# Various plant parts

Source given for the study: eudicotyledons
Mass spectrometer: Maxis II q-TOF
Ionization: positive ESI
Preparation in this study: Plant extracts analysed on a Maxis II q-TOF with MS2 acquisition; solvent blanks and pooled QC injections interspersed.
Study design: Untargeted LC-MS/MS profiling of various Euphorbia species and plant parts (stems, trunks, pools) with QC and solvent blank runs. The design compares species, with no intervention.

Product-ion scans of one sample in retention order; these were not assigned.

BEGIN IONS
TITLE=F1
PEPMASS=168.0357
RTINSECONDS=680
85.0472 112
89.0565 77
95.0847 63
109.0018 68
109.0663 116
124.0574 47
124.0840 64
125.0713 119
125.0917 147
126.0669 71
128.0341 50
139.0721 55
143.9979 94
150.0620 55
151.0125 971
151.0450 83
151.1015 195
152.0066 58
168.0377 999
END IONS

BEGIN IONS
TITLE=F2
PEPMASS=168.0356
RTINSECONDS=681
79.0560 70
84.9628 72
109.0018 51
109.0786 61
111.0912 68
122.0969 66
123.0564 65
125.0890 65
126.0803 53
137.0727 44
138.1009 76
150.9447 53
151.0106 999
151.0791 139
168.0381 500
END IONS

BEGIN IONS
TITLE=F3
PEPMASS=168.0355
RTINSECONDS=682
82.0281 248
105.8640 58
108.9292 48
109.0012 226
109.0641 53
110.0920 38
111.0786 74
123.0696 77
124.0507 81
125.0927 96
126.0646 123
126.1383 76
141.0601 142
150.0695 193
151.0105 999
151.0686 120
151.1021 284
153.0499 66
168.0368 679
END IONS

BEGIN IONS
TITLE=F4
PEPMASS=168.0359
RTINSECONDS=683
82.0278 73
84.9756 63
89.0658 83
107.0720 52
109.0018 47
109.0225 78
109.0723 50
123.0784 42
124.0854 261
125.0823 38
125.1001 59
126.0958 60
127.0866 77
128.0318 56
149.0652 60
150.0570 58
151.0107 878
151.0960 129
151.9991 50
152.0383 59
152.0947 75
168.0364 999
END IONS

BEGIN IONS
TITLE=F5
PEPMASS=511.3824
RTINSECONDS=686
83.0237 180
451.3530 999
452.3591 278
453.3562 73
469.3630 394
470.3697 129
492.3828 42
509.3589 325
511.3816 58
END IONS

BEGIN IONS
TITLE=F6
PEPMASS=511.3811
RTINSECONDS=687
83.0233 198
451.3529 999
452.3562 294
453.3567 61
469.3630 403
470.3692 145
509.3534 126
511.3816 65
END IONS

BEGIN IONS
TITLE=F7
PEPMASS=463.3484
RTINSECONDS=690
95.0884 8
109.1014 10
133.1018 8
141.0531 30
141.1291 7
142.0586 7
159.0700 29
160.0725 9
233.1856 15
234.1939 19
245.1922 8
271.1872 9
272.1992 18
273.2534 8
411.3631 10
426.3749 32
427.3838 7
429.3726 23
430.3760 8
444.3919 34
445.3878 21
463.3549 999
END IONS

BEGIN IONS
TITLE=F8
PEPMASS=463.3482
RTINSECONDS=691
137.1313 10
141.0526 30
142.0583 18
159.0657 29
177.1608 8
233.1908 24
234.1908 16
246.1915 10
271.1877 36
272.1915 40
273.1945 6
411.3624 8
425.3857 7
426.3831 17
427.3880 12
429.3780 20
444.3837 56
445.3993 7
461.3462 8
461.3715 6
461.4149 7
463.3547 999
END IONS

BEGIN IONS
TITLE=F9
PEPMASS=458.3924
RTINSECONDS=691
141.0550 165
157.0495 180
159.0648 126
181.0487 260
195.1735 130
199.0612 66
215.1763 74
233.1900 124
255.1219 303
256.1248 45
259.2046 232
269.1713 122
271.1899 204
299.2373 55
311.1833 143
312.1898 42
423.3608 319
424.3648 103
425.3730 95
441.3719 999
442.3754 333
443.3854 156
END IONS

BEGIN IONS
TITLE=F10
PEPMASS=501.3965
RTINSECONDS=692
193.1216 134
195.1736 82
259.2051 127
397.3092 89
398.3094 34
411.3249 129
412.3300 33
423.3621 177
424.3668 56
425.3800 35
441.3737 999
442.3768 341
443.3784 55
463.3536 65
END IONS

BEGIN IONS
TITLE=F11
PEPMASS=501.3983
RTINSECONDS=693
193.1197 42
195.1740 83
241.1070 35
259.2030 112
299.2328 32
397.3103 78
398.3133 31
411.3266 67
423.3600 153
424.3664 54
425.3760 33
441.3722 999
442.3757 335
443.3788 46
463.3539 60
END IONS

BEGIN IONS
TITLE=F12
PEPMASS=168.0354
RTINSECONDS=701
79.9157 70
89.0604 90
107.0518 118
109.0754 224
124.0842 67
125.0871 375
126.0532 152
127.0859 155
150.0672 88
151.0116 999
151.0550 66
151.0745 88
151.1004 174
168.0391 614
END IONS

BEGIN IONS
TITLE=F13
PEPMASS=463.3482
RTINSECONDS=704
461.3398 572
463.3529 999
END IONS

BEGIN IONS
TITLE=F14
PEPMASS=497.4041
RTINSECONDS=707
123.1150 49
135.1148 62
151.1112 37
159.1146 43
161.1408 55
175.1478 35
193.1629 58
203.1799 44
229.2024 41
239.0923 78
257.0995 62
301.2528 33
351.2091 49
421.3535 144
439.3577 999
440.3593 183
461.3817 39
479.3598 50
481.3504 70
495.2654 38
495.3811 325
497.4055 439
END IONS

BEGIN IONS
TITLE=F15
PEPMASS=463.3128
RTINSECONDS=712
463.3175 999
END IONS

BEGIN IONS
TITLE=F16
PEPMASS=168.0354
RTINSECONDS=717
82.0421 64
89.0638 62
95.0496 65
108.9995 58
110.0334 45
124.0527 42
124.8821 41
125.0826 185
126.0711 58
127.0685 55
140.0760 92
141.0715 39
150.0227 47
151.0099 999
151.0593 45
151.1077 190
152.0112 53
152.1043 55
168.0358 263
END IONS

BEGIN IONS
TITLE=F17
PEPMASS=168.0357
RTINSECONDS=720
84.0527 48
89.0623 117
93.0678 62
95.0515 55
106.8683 42
108.0552 49
109.0049 229
109.0389 59
109.0648 136
110.0542 59
124.0844 92
125.0821 45
133.0895 59
149.0771 46
150.0656 118
150.0869 83
151.0096 999
151.0550 203
151.0812 145
153.9978 56
168.0352 635
END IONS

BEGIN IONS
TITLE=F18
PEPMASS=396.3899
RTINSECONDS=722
97.1008 32
303.2989 42
321.3130 141
338.3398 999
339.3438 159
END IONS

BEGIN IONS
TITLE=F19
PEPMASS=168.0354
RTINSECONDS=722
86.0637 69
89.0580 247
92.0523 72
97.0424 109
103.0602 33
108.9995 66
112.1094 83
125.0954 152
125.1109 79
126.0733 87
127.0460 70
148.0207 76
149.0940 107
149.8790 72
150.0616 44
151.0114 999
151.0543 89
151.0930 209
168.0336 619
END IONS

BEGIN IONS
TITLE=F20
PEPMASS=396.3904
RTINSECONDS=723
303.3020 61
321.3139 154
338.3405 999
339.3433 147
END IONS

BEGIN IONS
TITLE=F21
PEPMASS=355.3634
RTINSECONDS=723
83.0872 35
97.1021 63
111.1178 45
114.0922 37
128.1073 32
135.1167 39
142.1221 37
303.3033 105
321.3132 223
322.3182 46
338.3407 999
339.3436 279
END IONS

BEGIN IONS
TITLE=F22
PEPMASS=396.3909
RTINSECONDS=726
97.1024 33
303.3034 58
321.3140 164
338.3414 999
339.3442 148
END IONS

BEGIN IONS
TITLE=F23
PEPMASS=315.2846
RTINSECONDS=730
70.8960 57
71.0977 92
73.0307 231
73.0461 132
91.0413 999
92.0433 48
103.0366 52
113.1346 335
131.0844 56
168.0349 59
173.1254 87
191.0770 56
195.1376 48
203.1611 101
255.0511 49
256.2589 46
259.2045 48
261.1797 51
263.2301 49
273.0273 45
298.1456 42
298.3138 42
END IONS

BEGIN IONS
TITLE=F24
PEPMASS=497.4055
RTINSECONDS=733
93.0722 112
95.0878 145
109.1005 335
113.0972 131
116.0740 139
138.0337 120
140.0801 109
145.0988 144
161.1350 168
175.0669 177
175.0914 168
205.1982 155
215.1775 109
273.2607 117
277.2559 126
303.2784 137
319.1880 110
421.3402 160
423.3663 136
439.3792 322
495.3683 225
497.3997 999
END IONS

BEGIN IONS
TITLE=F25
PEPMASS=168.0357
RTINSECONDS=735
74.0191 78
81.0695 96
82.0262 51
97.0723 66
109.0623 101
110.0735 62
124.0046 66
124.0732 63
124.0887 150
125.0854 371
126.0680 125
140.0870 66
140.1246 85
149.0875 53
150.0686 158
151.0123 999
151.0648 44
151.0966 70
152.0167 77
152.0927 140
168.0390 993
END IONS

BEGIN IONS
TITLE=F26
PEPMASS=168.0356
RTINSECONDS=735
84.0640 64
89.0624 54
95.0249 67
105.0498 44
106.9654 46
109.0030 87
109.0768 56
110.0068 54
124.0776 68
125.0873 255
126.0873 60
127.0624 58
136.0788 38
150.0599 57
150.0940 92
151.0125 999
151.0820 57
151.0991 70
152.0128 204
152.0462 43
168.0379 440
END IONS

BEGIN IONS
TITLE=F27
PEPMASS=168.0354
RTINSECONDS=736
80.9496 55
82.0262 43
88.0410 47
89.0634 134
89.8859 46
109.0655 93
123.0920 69
125.0904 130
126.0783 63
127.0777 112
150.0769 37
151.0111 999
151.0574 39
151.1046 93
163.0654 65
168.0389 549
END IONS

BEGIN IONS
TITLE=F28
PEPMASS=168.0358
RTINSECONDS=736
85.0418 69
105.0355 40
108.9999 79
109.0726 80
110.0607 144
110.8558 149
113.0315 75
125.0888 304
126.0917 77
126.1118 77
140.0845 65
146.0328 75
149.1141 61
150.0659 120
151.0121 999
151.0904 180
168.0371 666
END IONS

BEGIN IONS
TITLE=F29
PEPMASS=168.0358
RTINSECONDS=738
69.9916 49
89.0603 161
91.0997 87
109.0012 107
109.0678 74
123.0919 50
124.0907 68
125.0714 68
125.0878 102
126.0710 127
127.0846 66
150.8351 71
151.0117 999
151.1067 82
168.0374 326
END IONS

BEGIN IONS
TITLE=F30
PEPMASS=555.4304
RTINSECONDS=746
234.1122 45
236.1277 174
252.1230 36
254.1379 999
255.1409 150
272.1478 31
366.2629 97
END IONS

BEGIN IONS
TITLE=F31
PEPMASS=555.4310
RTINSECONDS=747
190.1233 32
236.1267 168
254.1382 999
255.1413 168
366.2618 84
END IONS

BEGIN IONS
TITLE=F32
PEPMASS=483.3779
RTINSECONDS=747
109.1010 112
135.1178 118
147.1164 176
151.1129 126
173.1349 99
175.1478 115
187.1439 103
191.1776 152
201.1633 235
203.1787 576
204.1820 145
205.1616 159
217.1949 138
261.1835 131
269.2270 118
301.2495 124
391.3379 433
392.3408 120
451.3583 999
452.3584 301
481.3700 149
483.3807 861
END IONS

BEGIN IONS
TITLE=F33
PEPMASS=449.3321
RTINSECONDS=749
83.0860 300
87.8973 102
95.0891 148
177.1597 157
193.1511 127
205.1625 121
218.1578 129
255.2151 168
256.2054 239
322.3415 100
335.1794 123
391.2736 317
391.3380 209
394.3600 129
412.3659 694
413.3326 99
413.3650 190
414.3542 125
429.3694 269
430.3725 999
431.3766 376
449.3303 272
END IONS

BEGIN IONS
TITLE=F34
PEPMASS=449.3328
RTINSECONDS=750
83.0882 318
97.1078 186
135.1230 162
173.1311 176
176.1458 150
177.1643 133
210.1096 125
255.2076 130
256.2139 409
274.2215 375
274.2478 165
275.2242 161
394.3499 161
411.3651 127
412.3659 999
413.2609 229
413.3696 505
429.3661 224
430.3761 475
431.3684 134
447.3389 133
449.3322 253
END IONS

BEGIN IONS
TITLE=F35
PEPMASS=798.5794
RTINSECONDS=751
113.1330 274
149.0236 999
150.0271 82
167.0339 421
168.0367 33
261.1483 127
279.1586 334
280.1608 53
391.2849 950
392.2881 253
END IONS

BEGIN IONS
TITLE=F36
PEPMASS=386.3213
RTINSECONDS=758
99.0450 103
113.1328 58
127.0391 999
128.0424 95
145.0500 453
239.1616 42
257.1735 159
258.1753 31
369.2987 92
END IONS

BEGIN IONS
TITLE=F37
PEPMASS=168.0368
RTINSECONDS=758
74.0514 179
82.0314 149
84.9610 126
107.0886 139
108.9998 80
124.0862 229
124.1083 103
125.1001 145
127.0822 93
139.0956 114
149.0137 276
150.0642 242
150.9790 116
151.0099 999
151.0938 126
152.0066 124
152.0874 97
155.0360 78
162.1550 40
168.0371 873
END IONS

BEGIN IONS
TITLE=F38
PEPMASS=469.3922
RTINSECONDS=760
113.1332 75
136.1120 39
164.1057 45
182.1176 72
200.1287 38
210.1118 890
211.1138 108
228.1221 999
229.1266 166
322.2378 172
323.2402 36
340.2476 200
341.2518 44
381.3505 36
391.3376 33
409.3466 158
410.3500 60
452.3718 205
453.3788 65
467.3817 34
END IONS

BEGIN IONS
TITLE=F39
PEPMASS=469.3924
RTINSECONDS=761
109.1032 43
113.1328 62
147.1186 41
161.1331 42
175.1488 57
182.1168 48
208.0965 58
210.1122 796
211.1148 114
228.1221 999
229.1255 110
322.2362 174
323.2376 43
340.2467 187
341.2487 40
381.3531 45
391.3360 43
409.3441 248
410.3486 59
452.3722 218
453.3763 65
467.3849 56
END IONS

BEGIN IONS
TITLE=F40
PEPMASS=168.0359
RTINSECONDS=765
96.0562 88
100.0357 108
108.9996 184
109.0805 70
123.0563 93
124.0948 60
125.0873 323
126.0801 88
126.1181 38
150.0659 246
151.0104 999
151.0691 91
151.0982 294
152.0093 162
165.9176 76
168.0398 819
END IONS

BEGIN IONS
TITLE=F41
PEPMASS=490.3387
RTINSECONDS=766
417.2536 134
453.3713 54
473.3164 999
474.3219 285
475.3256 55
END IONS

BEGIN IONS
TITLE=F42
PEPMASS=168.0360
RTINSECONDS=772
95.0596 90
109.0001 142
122.0685 56
124.0878 93
125.0919 221
126.0916 39
127.0846 59
141.0908 56
150.1206 35
151.0120 999
151.0695 44
151.0955 125
152.0165 67
152.0459 64
152.0802 48
168.0388 828
END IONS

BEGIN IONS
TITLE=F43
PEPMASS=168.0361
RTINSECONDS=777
82.0313 161
85.0104 100
109.0698 92
125.1067 148
126.0668 118
126.0913 120
127.0261 176
135.0461 78
150.0696 235
150.0886 220
151.0127 790
151.0594 128
151.0945 204
152.1241 109
168.0364 999
END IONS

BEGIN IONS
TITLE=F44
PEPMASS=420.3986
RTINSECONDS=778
85.1046 36
89.0604 222
133.0846 212
151.0956 920
152.0996 74
183.2064 35
191.1770 44
217.1976 37
341.3418 58
403.3771 999
404.3763 194
END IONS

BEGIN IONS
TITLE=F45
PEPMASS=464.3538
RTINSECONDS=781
135.1197 14
194.1200 18
205.1994 33
217.1844 15
222.1103 49
240.1212 36
385.3445 264
386.3476 149
387.3555 18
445.3711 40
447.4044 14
462.3945 30
464.3573 999
END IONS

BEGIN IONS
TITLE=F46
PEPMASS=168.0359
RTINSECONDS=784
82.0297 124
98.0715 105
99.0463 59
108.9998 74
109.0643 152
109.0787 110
111.0494 78
111.9982 99
124.0464 68
125.0869 217
126.0648 68
138.1268 92
149.0727 197
149.9842 53
150.0646 231
150.0986 71
150.8057 51
151.0111 999
151.0944 371
152.0117 181
168.0357 855
END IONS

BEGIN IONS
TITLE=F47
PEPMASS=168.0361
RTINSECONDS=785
84.0821 30
84.9592 105
85.0399 87
108.0039 97
109.0020 194
109.0641 63
119.0565 111
123.0940 70
125.0846 126
125.1047 72
126.1027 74
139.1097 71
143.1120 54
149.1066 75
150.0638 282
150.1010 71
151.0132 999
151.0597 80
151.0947 238
151.1599 49
152.0091 62
168.0369 383
END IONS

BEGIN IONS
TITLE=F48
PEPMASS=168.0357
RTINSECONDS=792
82.0313 70
84.9646 125
96.0484 30
97.0739 75
109.0619 60
111.0429 111
124.0882 99
125.0444 88
125.0799 77
126.0511 95
141.0976 66
150.0638 241
151.0103 999
151.0908 390
152.0456 85
168.0380 804
END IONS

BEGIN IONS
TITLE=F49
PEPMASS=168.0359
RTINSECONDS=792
83.0317 43
89.0583 42
109.0370 57
110.0710 48
112.0422 56
123.1247 43
124.0417 39
124.0889 142
125.0906 78
126.0703 103
140.1124 72
149.0748 50
150.0650 118
150.0910 32
151.0105 999
151.0812 136
151.1012 294
151.1498 57
152.0064 44
168.0355 752
END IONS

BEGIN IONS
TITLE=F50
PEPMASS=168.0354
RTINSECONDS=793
83.0281 47
86.0841 58
89.0588 121
95.0826 44
109.0016 157
110.0752 54
120.1345 53
124.0838 49
126.0891 46
127.0843 56
140.1218 54
151.0109 999
151.0908 174
168.0358 441
END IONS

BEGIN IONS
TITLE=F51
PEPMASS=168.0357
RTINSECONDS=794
82.0260 135
105.0740 68
108.0141 54
109.0806 83
110.0711 72
111.0849 66
124.0839 58
124.1082 125
125.0830 248
126.0647 218
126.8716 51
141.0552 61
141.0991 74
149.0385 55
150.0692 46
151.0113 999
151.0768 125
168.0354 563
END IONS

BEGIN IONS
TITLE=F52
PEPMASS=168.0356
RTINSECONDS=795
82.0458 37
85.0307 67
88.0539 42
89.0640 49
109.0819 109
125.0712 37
125.0958 112
150.0741 40
151.0108 999
151.0974 150
152.0139 33
168.0374 667
END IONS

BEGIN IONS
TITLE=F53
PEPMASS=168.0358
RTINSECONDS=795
82.0279 109
89.0584 92
91.0560 42
108.9998 230
109.0621 46
110.0708 155
123.0587 85
124.0707 73
124.0895 219
125.0824 131
126.0740 172
126.0932 139
127.0554 57
141.0577 72
141.0907 62
149.1115 49
150.0652 254
150.1067 88
151.0112 999
151.1012 99
152.0042 62
END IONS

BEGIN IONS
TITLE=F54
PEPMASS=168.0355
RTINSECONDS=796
82.0062 72
95.0517 73
109.0204 52
109.0772 101
112.0675 52
124.0915 89
125.0887 287
126.0897 52
127.0508 56
138.8822 51
138.9337 42
141.0646 49
149.0870 57
149.1089 59
150.0643 51
150.0936 52
151.0118 999
151.0364 129
151.0595 50
151.0919 122
155.9729 40
168.0373 625
END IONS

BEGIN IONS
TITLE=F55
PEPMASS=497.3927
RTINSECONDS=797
109.1005 109
121.1008 102
123.1152 111
151.1111 254
173.1303 141
175.1504 171
191.1810 125
201.1631 168
205.1570 192
217.1931 384
231.2063 145
281.2238 159
283.2414 177
285.1819 122
381.2721 110
405.3486 587
406.3566 161
423.3618 171
465.3711 999
466.3755 374
495.3429 531
497.3967 855
END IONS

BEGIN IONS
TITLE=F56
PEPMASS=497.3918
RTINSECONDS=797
95.0877 89
109.1012 85
147.1161 96
151.1118 186
173.1324 141
175.1466 158
201.1611 122
205.1599 116
217.1938 353
231.2136 98
277.1787 85
279.2013 83
283.2426 89
285.1801 90
381.2772 86
405.3507 418
406.3500 148
423.3615 135
465.3731 999
466.3747 313
495.3479 399
497.3968 998
END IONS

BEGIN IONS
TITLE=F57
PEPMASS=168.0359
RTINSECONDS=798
82.0169 64
85.0452 71
85.0691 124
89.0583 78
109.0036 282
109.9709 73
124.0550 79
125.0860 338
126.0668 54
128.1217 81
133.0393 67
149.0263 72
149.0821 61
150.0660 189
150.0862 76
151.0130 999
151.1034 82
152.0054 85
152.0505 43
160.0506 87
END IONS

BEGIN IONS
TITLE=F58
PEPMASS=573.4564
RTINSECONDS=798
109.1040 115
149.0580 114
169.0494 189
221.0403 168
239.0558 257
241.0701 999
283.1093 138
295.1142 359
297.1299 514
298.1375 134
313.1136 112
351.1763 126
369.1920 404
370.1858 143
371.2065 681
372.2094 173
425.2543 121
425.3785 104
427.2649 246
481.3169 259
511.3934 188
571.4598 105
END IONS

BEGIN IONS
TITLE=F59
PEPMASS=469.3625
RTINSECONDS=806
109.1024 29
121.1032 25
145.1022 41
147.1165 26
149.1328 36
159.1140 23
163.1468 24
173.1325 27
175.1482 141
176.1554 21
189.1290 27
191.1438 25
191.1786 55
205.1941 45
263.1633 588
264.1676 80
381.3496 67
391.3400 34
409.3469 110
410.3519 27
467.3835 22
469.3686 999
END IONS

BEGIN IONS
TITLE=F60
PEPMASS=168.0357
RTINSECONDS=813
102.9859 75
105.0313 32
107.9667 58
109.0060 110
109.9170 53
110.0066 52
110.0358 52
110.0650 56
110.0942 38
123.0477 62
124.0840 98
125.0736 85
125.0883 81
126.9300 57
126.9658 47
137.1077 34
139.0324 34
139.0910 57
150.0665 113
151.0103 999
151.0660 120
151.1452 52
END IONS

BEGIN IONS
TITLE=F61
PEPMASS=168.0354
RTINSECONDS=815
86.0455 62
89.0603 40
109.0019 48
109.0372 49
109.0725 43
124.0862 52
125.0839 163
125.1135 63
126.0780 102
146.1312 59
149.0726 56
151.0122 999
151.0841 43
END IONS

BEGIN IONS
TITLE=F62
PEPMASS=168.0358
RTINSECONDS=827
79.0577 47
82.0260 52
82.0422 50
89.0619 139
97.0729 107
109.0017 89
109.0640 36
117.0779 63
124.0861 58
125.0880 168
139.1283 43
140.0818 36
150.0620 110
151.0118 999
151.1002 81
152.0163 54
152.0726 43
168.0372 543
END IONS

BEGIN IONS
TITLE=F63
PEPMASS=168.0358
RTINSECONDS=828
78.0517 66
82.0289 132
108.9987 135
109.0805 61
110.1085 54
123.1191 75
124.0864 232
124.1036 43
125.0688 125
125.0847 186
125.1110 64
126.0711 56
127.0394 59
149.0723 79
150.0885 36
151.0123 999
151.0935 117
152.0087 58
152.0724 49
168.0377 465
END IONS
